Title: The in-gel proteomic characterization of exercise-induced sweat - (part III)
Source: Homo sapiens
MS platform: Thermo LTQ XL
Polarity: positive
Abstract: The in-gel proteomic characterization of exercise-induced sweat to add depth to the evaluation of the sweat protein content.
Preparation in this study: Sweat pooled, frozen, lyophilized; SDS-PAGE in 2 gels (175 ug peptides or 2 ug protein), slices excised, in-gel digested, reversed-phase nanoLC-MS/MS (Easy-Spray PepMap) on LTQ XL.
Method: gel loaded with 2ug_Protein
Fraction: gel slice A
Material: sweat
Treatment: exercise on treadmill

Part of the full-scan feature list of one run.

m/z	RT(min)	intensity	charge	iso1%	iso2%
666.569	31.45	4.3e4	2	119	-
688.083	31.45	4.3e4	2	43	-
829.708	31.45	2.9e4	3	174	-
670.575	31.45	2.0e4	-	-	-
550.668	31.45	1.7e4	-	-	-
550.867	31.45	1.5e4	-	-	-
670.324	31.45	1.4e4	-	-	-
548.990	31.45	1.2e4	-	-	-
448.076	31.59	3.1e4	-	-	-
688.334	31.59	3.0e4	-	-	-
793.383	31.59	2.6e4	-	-	-
743.381	31.59	2.5e4	-	-	-
912.896	31.59	2.0e4	-	-	-
918.929	31.59	1.2e4	-	-	-
451.974	31.59	1.0e4	-	-	-
921.903	31.59	8.9e3	-	-	-
891.891	31.72	2.6e4	-	-	-
529.020	31.72	1.7e4	-	-	-
539.264	31.72	1.6e4	-	-	-
667.321	31.72	1.5e4	-	-	-
674.578	31.72	9.7e3	-	-	-
355.986	31.72	9.7e3	-	-	-
361.025	31.72	7.9e3	-	-	-
666.016	31.86	4.3e4	-	-	-
555.026	31.86	3.2e4	1	31	-
629.076	31.86	2.4e4	-	-	-
780.031	31.86	1.8e4	-	-	-
509.020	31.86	1.3e4	-	-	-
638.986	31.86	1.1e4	-	-	-
571.973	31.86	9.1e3	-	-	-
604.353	31.99	4.6e4	-	-	-
922.461	31.99	4.4e4	-	-	-
800.420	31.99	4.2e4	-	-	-
722.349	31.99	2.9e4	1	58	-
907.909	31.99	2.7e4	-	-	-
611.026	31.99	2.3e4	-	-	-
495.051	31.99	1.9e4	-	-	-
629.578	31.99	8.9e3	-	-	-
1003.925	31.99	8.6e3	-	-	-
387.980	32.13	3.5e4	-	-	-
560.970	32.13	1.4e4	-	-	-
454.093	32.13	1.2e4	-	-	-
535.044	32.13	1.1e4	-	-	-
917.399	32.13	9.0e3	-	-	-
546.000	32.25	3.0e4	-	-	-
792.264	32.25	2.0e4	-	-	-
849.387	32.39	4.7e4	2	116	-
747.381	32.39	4.3e4	-	-	-
1107.530	32.39	4.0e4	-	-	-
905.349	32.39	3.2e4	-	-	-
604.807	32.39	2.6e4	-	-	-
810.908	32.39	1.8e4	-	-	-
573.678	32.52	4.6e4	-	-	-
876.428	32.52	4.3e4	-	-	-
763.371	32.52	4.1e4	-	-	-
439.718	32.52	1.2e4	-	-	-
979.420	32.62	4.6e4	-	-	-
639.296	32.62	4.3e4	-	-	-
759.378	32.62	3.9e4	-	-	-
930.397	32.62	3.9e4	-	-	-
976.916	32.62	3.8e4	-	-	-
645.948	32.62	3.7e4	-	-	-
880.328	32.62	3.6e4	-	-	-
445.739	32.62	3.4e4	-	-	-
582.798	32.62	2.4e4	-	-	-
782.027	32.62	1.4e4	-	-	-
547.997	32.62	1.2e4	-	-	-
767.370	32.73	4.2e4	-	-	-
1039.937	32.73	1.5e4	-	-	-
1002.419	32.85	3.7e4	2	82	-
989.907	32.99	3.5e4	-	-	-
670.925	33.26	4.6e4	-	-	-
399.980	33.26	2.3e4	-	-	-
377.998	33.47	2.2e4	-	-	-
935.357	33.78	4.6e4	-	-	-
1043.487	34.06	4.4e4	-	-	-
1002.921	34.20	3.0e4	2	106	-
741.371	34.32	1.9e4	-	-	-
561.787	34.32	1.8e4	-	-	-
638.630	34.45	2.3e4	-	-	-
415.036	34.45	1.9e4	-	-	-
1122.568	34.45	1.6e4	-	-	-
636.345	34.45	1.4e4	-	-	-
1094.118	34.58	4.4e4	-	-	-
1640.676	34.58	3.3e4	-	-	-
371.101	34.58	2.5e4	-	-	-
847.891	34.58	1.6e4	-	-	-
399.980	34.58	1.4e4	-	-	-
894.967	34.72	2.4e4	-	-	-
653.840	34.72	2.0e4	-	-	-
818.367	34.72	2.0e4	-	-	-
562.474	34.72	1.9e4	-	-	-
554.269	34.98	2.4e4	-	-	-
573.680	35.10	1.7e4	-	-	-
396.024	35.10	1.1e4	-	-	-
983.450	35.34	4.0e4	-	-	-
741.904	35.34	3.6e4	-	-	-
652.683	35.47	4.2e4	-	-	-
934.459	35.47	2.3e4	-	-	-
762.056	35.74	4.2e4	3	167	-
760.568	35.74	3.1e4	-	-	-
995.922	35.74	1.6e4	-	-	-
1094.492	35.87	3.8e4	-	-	-
751.344	35.87	2.7e4	-	-	-
854.392	35.87	2.1e4	-	-	-
1680.803	36.01	3.8e4	1	71	-
931.958	36.01	2.5e4	-	-	-
1041.499	36.01	2.4e4	2	106	-
998.485	36.01	2.1e4	-	-	-
840.906	36.01	1.8e4	2	143	-
913.406	36.01	1.4e4	-	-	-
350.982	36.15	3.8e4	-	-	-
995.422	36.15	3.0e4	-	-	-
953.465	36.29	4.4e4	-	-	-
637.624	36.29	4.1e4	-	-	-
902.933	36.29	3.5e4	-	-	-
662.344	36.29	2.4e4	-	-	-
723.149	36.29	2.3e4	-	-	-
953.214	36.29	2.2e4	2	92	-
722.948	36.29	2.1e4	-	-	-
404.032	36.29	1.4e4	-	-	-
465.281	36.40	4.6e4	-	-	-
937.488	36.40	4.2e4	-	-	-
676.377	36.40	3.8e4	-	-	-
732.431	36.40	3.6e4	-	-	-
373.280	36.40	3.2e4	-	-	-
653.340	36.40	2.9e4	-	-	-
722.749	36.40	2.0e4	-	-	-
906.412	36.40	1.4e4	-	-	-
761.392	36.52	3.5e4	-	-	-
834.399	36.52	2.7e4	-	-	-
746.881	36.52	1.6e4	-	-	-
868.429	36.65	1.7e4	-	-	-
429.088	36.93	4.3e4	-	-	-
1021.995	36.93	4.0e4	-	-	-
968.458	37.07	3.8e4	-	-	-
595.287	37.35	3.9e4	-	-	-
802.409	37.35	2.4e4	-	-	-
378.047	37.35	2.1e4	-	-	-
751.344	37.35	1.9e4	-	-	-
970.460	37.46	4.5e4	-	-	-
488.249	37.46	4.3e4	-	-	-
548.251	37.46	4.0e4	-	-	-
755.405	37.46	3.5e4	-	-	-
575.282	37.46	3.1e4	-	-	-
1190.570	37.46	3.1e4	-	-	-
938.966	37.46	3.0e4	2	78	-
591.313	37.46	2.5e4	-	-	-
927.432	37.46	1.9e4	2	64	-
670.354	37.46	1.4e4	-	-	-
730.887	37.58	3.3e4	-	-	-
971.261	37.58	3.1e4	-	-	-
828.986	37.58	3.0e4	-	-	-
407.060	37.58	3.0e4	-	-	-
876.010	37.58	2.3e4	-	-	-
598.057	37.58	2.2e4	-	-	-
970.661	37.70	4.5e4	-	-	-
850.988	37.70	4.2e4	-	-	-
727.997	37.70	4.1e4	-	-	-
453.983	37.70	3.1e4	-	-	-
488.979	37.70	2.9e4	-	-	-
463.956	37.70	2.5e4	-	-	-
372.022	37.70	2.3e4	-	-	-
731.138	37.70	2.3e4	-	-	-
614.089	37.70	2.0e4	-	-	-
476.925	37.70	2.0e4	-	-	-
507.983	37.70	1.7e4	-	-	-
1210.580	37.84	4.7e4	1	50	-
992.460	37.84	4.4e4	-	-	-
1019.475	37.84	4.4e4	-	-	-
452.960	37.84	3.9e4	-	-	-
548.020	37.84	3.2e4	-	-	-
440.948	37.84	3.0e4	-	-	-
436.954	37.84	2.6e4	-	-	-
972.864	37.84	1.3e4	-	-	-
979.466	37.97	4.4e4	-	-	-
821.562	37.97	3.9e4	-	-	-
957.857	37.97	3.9e4	-	-	-
979.065	37.97	3.3e4	-	-	-
413.018	37.97	3.2e4	-	-	-
910.946	37.97	2.8e4	-	-	-
445.119	37.97	2.2e4	-	-	-
588.780	38.09	3.2e4	-	-	-
979.264	38.09	2.7e4	-	-	-
1175.553	38.09	2.5e4	-	-	-
447.212	38.22	2.0e4	-	-	-
956.254	38.34	4.4e4	-	-	-
884.573	38.34	3.3e4	-	-	-
904.185	38.34	3.2e4	-	-	-
1562.241	38.34	2.5e4	-	-	-
1171.557	38.34	1.6e4	-	-	-
958.459	38.47	4.6e4	-	-	-
967.061	38.47	4.2e4	-	-	-
1010.038	38.47	2.7e4	-	-	-
1148.787	38.47	2.2e4	-	-	-
504.234	38.47	1.6e4	-	-	-
1273.564	38.59	4.0e4	1	39	-
960.661	38.59	3.9e4	-	-	-
958.257	38.59	3.8e4	1	60	-
959.058	38.59	3.3e4	-	-	-
949.651	38.59	1.3e4	-	-	-
595.286	38.72	4.1e4	-	-	-
950.457	38.72	4.0e4	-	-	-
745.960	38.72	3.9e4	-	-	-
973.468	38.72	3.9e4	-	-	-
746.880	38.72	3.9e4	-	-	-
1206.326	38.72	3.8e4	-	-	-
603.805	38.72	3.4e4	-	-	-
950.055	38.72	3.2e4	-	-	-
970.063	38.72	2.9e4	-	-	-
949.855	38.72	2.8e4	-	-	-
1107.535	38.72	2.2e4	-	-	-
882.342	38.72	1.3e4	-	-	-
1113.206	38.84	4.1e4	-	-	-
503.106	38.84	1.7e4	-	-	-
538.744	39.10	4.0e4	-	-	-
953.059	39.10	2.5e4	-	-	-
728.995	39.10	1.9e4	-	-	-
928.444	39.10	1.7e4	-	-	-
960.859	39.25	4.4e4	-	-	-
1163.797	39.25	3.2e4	-	-	-
953.259	39.25	3.1e4	-	-	-
1148.537	39.25	2.7e4	-	-	-
1198.566	39.25	1.9e4	-	-	-
993.474	39.38	3.8e4	-	-	-
1151.789	39.38	1.7e4	2	136	-
995.462	39.49	4.7e4	-	-	-
719.861	39.49	4.6e4	-	-	-
995.263	39.49	4.5e4	-	-	-
653.340	39.49	4.3e4	-	-	-
826.933	39.49	3.7e4	-	-	-
458.187	39.49	3.4e4	-	-	-
952.858	39.49	3.2e4	-	-	-
1000.530	39.49	3.2e4	-	-	-
969.863	39.49	3.1e4	-	-	-
993.273	39.49	3.0e4	-	-	-
1314.772	39.49	2.6e4	-	-	-
727.996	39.49	2.0e4	-	-	-
834.897	39.49	2.0e4	-	-	-
966.866	39.63	3.2e4	-	-	-
979.865	39.63	2.6e4	-	-	-
952.657	39.63	2.4e4	-	-	-
1195.564	39.63	2.2e4	-	-	-
894.420	39.63	1.7e4	-	-	-
970.261	39.76	3.2e4	-	-	-
955.855	39.76	2.5e4	-	-	-
415.036	39.76	2.5e4	-	-	-
1017.041	39.89	3.2e4	-	-	-
979.659	39.89	3.2e4	-	-	-
933.450	39.89	3.0e4	-	-	-
950.255	39.89	2.0e4	-	-	-
992.871	40.02	3.3e4	-	-	-
970.860	40.02	3.1e4	-	-	-
653.841	40.02	3.0e4	-	-	-
976.271	40.02	3.0e4	-	-	-
840.691	40.02	2.9e4	-	-	-
976.067	40.02	2.8e4	-	-	-
975.868	40.02	2.7e4	-	-	-
977.452	40.02	2.4e4	-	-	-
890.468	40.02	1.6e4	-	-	-
1174.054	40.02	1.5e4	-	-	-
1016.070	40.02	1.5e4	-	-	-
1019.074	40.02	1.5e4	-	-	-
833.668	40.15	2.9e4	-	-	-
968.259	40.15	2.5e4	-	-	-
821.228	40.15	2.2e4	-	-	-
1230.089	40.15	2.0e4	-	-	-
994.466	40.29	3.5e4	-	-	-
589.342	40.29	3.4e4	2	68	-
971.059	40.29	3.0e4	-	-	-
1201.076	40.29	2.3e4	-	-	-
1107.537	40.29	1.6e4	-	-	-
357.066	40.29	1.4e4	-	-	-
911.449	40.43	3.5e4	-	-	-
971.461	40.43	1.7e4	-	-	-
990.071	40.57	3.2e4	-	-	-
1148.288	40.57	1.8e4	-	-	-
837.497	40.57	1.5e4	-	-	-
1094.773	40.57	1.4e4	-	-	-
822.734	40.71	1.9e4	-	-	-
984.069	40.71	1.4e4	-	-	-
828.686	40.85	3.6e4	-	-	-
849.710	40.85	3.2e4	-	-	-
849.458	40.85	3.1e4	-	-	-
945.023	40.85	2.3e4	-	-	-
1096.496	40.85	2.1e4	-	-	-
887.000	40.85	1.7e4	2	124	-
1109.101	40.85	1.6e4	-	-	-
829.187	40.85	1.0e4	-	-	-
894.508	40.99	4.2e4	-	-	-
924.140	40.99	3.0e4	-	-	-
1110.542	40.99	2.7e4	-	-	-
1113.253	40.99	2.2e4	-	-	-
1116.609	40.99	2.2e4	-	-	-
1000.029	40.99	2.1e4	-	-	-
1095.275	40.99	2.0e4	-	-	-
1110.249	40.99	2.0e4	-	-	-
834.888	40.99	1.7e4	-	-	-
845.447	40.99	1.6e4	-	-	-
952.528	40.99	1.6e4	-	-	-
890.931	40.99	1.5e4	-	-	-
993.071	40.99	1.3e4	-	-	-
772.710	41.12	4.3e4	-	-	-
595.283	41.26	4.7e4	-	-	-
997.491	41.26	3.4e4	-	-	-
993.517	41.26	2.3e4	-	-	-
371.315	41.26	1.6e4	-	-	-
748.090	41.26	1.4e4	-	-	-
910.946	41.26	1.4e4	-	-	-
746.381	41.26	1.3e4	-	-	-
641.881	41.40	2.5e4	2	115	-
834.385	41.40	2.0e4	-	-	-
861.452	41.40	1.9e4	-	-	-
826.935	41.40	1.2e4	-	-	-
1101.516	41.54	4.3e4	1	69	-
692.351	41.54	2.9e4	-	-	-
1066.512	41.54	2.0e4	-	-	-
830.692	41.54	1.7e4	-	-	-
1101.759	41.54	1.7e4	-	-	-
965.865	41.54	9.4e3	-	-	-
897.910	41.68	1.6e4	-	-	-
982.268	41.82	2.8e4	-	-	-
889.131	41.96	4.3e4	-	-	-
663.894	41.96	3.4e4	2	55	-
1255.491	41.96	3.2e4	3	158	-
1054.410	41.96	3.1e4	-	-	-
366.139	41.96	1.9e4	-	-	-
991.463	41.96	1.5e4	-	-	-
909.996	41.96	1.2e4	-	-	-
847.167	42.09	4.1e4	-	-	-
1135.032	42.09	3.1e4	-	-	-
692.149	42.09	2.5e4	-	-	-
1018.875	42.09	1.6e4	-	-	-
1108.550	42.09	1.2e4	-	-	-
968.062	42.09	9.8e3	-	-	-
503.107	42.23	2.0e4	-	-	-
728.195	42.23	1.3e4	-	-	-
677.395	42.37	4.7e4	2	81	-
822.433	42.37	8.1e3	-	-	-
685.908	42.51	2.3e4	2	116	-
564.010	42.51	1.0e4	-	-	-
540.033	42.65	4.1e4	-	-	-
994.196	42.79	2.8e4	3	155	-
994.070	42.79	9.9e3	-	-	-
1291.177	42.79	9.3e3	-	-	-
699.407	42.92	4.1e4	2	65	-
707.921	42.92	3.2e4	-	-	-
892.926	42.92	1.9e4	-	-	-
979.656	42.92	1.0e4	-	-	-
883.369	42.92	6.7e3	-	-	-
519.138	42.92	5.6e3	-	-	-
989.525	43.06	1.7e4	-	-	-
1010.545	43.06	8.4e3	-	-	-
903.685	43.06	8.1e3	-	-	-
1210.634	43.20	4.4e4	-	-	-
1211.131	43.20	2.9e4	-	-	-
807.756	43.20	2.5e4	-	-	-
392.992	43.20	2.1e4	-	-	-
1027.871	43.20	1.4e4	-	-	-
371.011	43.20	1.2e4	-	-	-
1170.055	43.20	9.1e3	-	-	-
1028.539	43.20	8.7e3	-	-	-
542.028	43.20	8.0e3	-	-	-
430.887	43.20	7.9e3	-	-	-
956.444	43.20	7.8e3	2	102	-
945.988	43.34	4.6e4	2	97	-
721.421	43.34	4.0e4	2	62	-
1033.210	43.34	3.8e4	-	-	-
729.934	43.34	1.7e4	2	60	-
893.175	43.34	1.4e4	-	-	-
980.057	43.34	1.2e4	-	-	-
1033.880	43.34	1.0e4	-	-	-
431.084	43.48	8.9e3	-	-	-
995.862	43.62	7.5e3	-	-	-
846.666	43.62	6.9e3	-	-	-
898.061	43.76	4.3e4	-	-	-
898.260	43.76	4.2e4	1	79	-
1126.579	43.76	3.6e4	-	-	-
1128.921	43.76	2.8e4	1	27	-
420.009	43.76	2.8e4	-	-	-
743.435	43.76	2.7e4	2	59	-
1066.011	43.76	2.6e4	-	-	-
1171.933	43.76	2.5e4	-	-	-
1129.252	43.76	2.5e4	-	-	-
1131.078	43.76	2.5e4	-	-	-
1065.758	43.76	2.4e4	2	85	-
1131.331	43.76	2.3e4	-	-	-
908.865	43.76	1.8e4	-	-	-
1123.576	43.76	1.6e4	-	-	-
952.155	43.76	1.5e4	3	102	-
985.856	43.76	1.5e4	-	-	-
443.986	43.76	1.5e4	-	-	-
1172.267	43.76	1.4e4	-	-	-
1102.011	43.76	1.3e4	-	-	-
876.431	43.76	7.0e3	2	150	-
1130.833	43.89	3.4e4	-	-	-
908.669	43.89	1.7e4	-	-	-
901.262	43.89	1.4e4	-	-	-
726.357	44.03	3.9e4	-	-	-
726.607	44.03	3.6e4	-	-	-
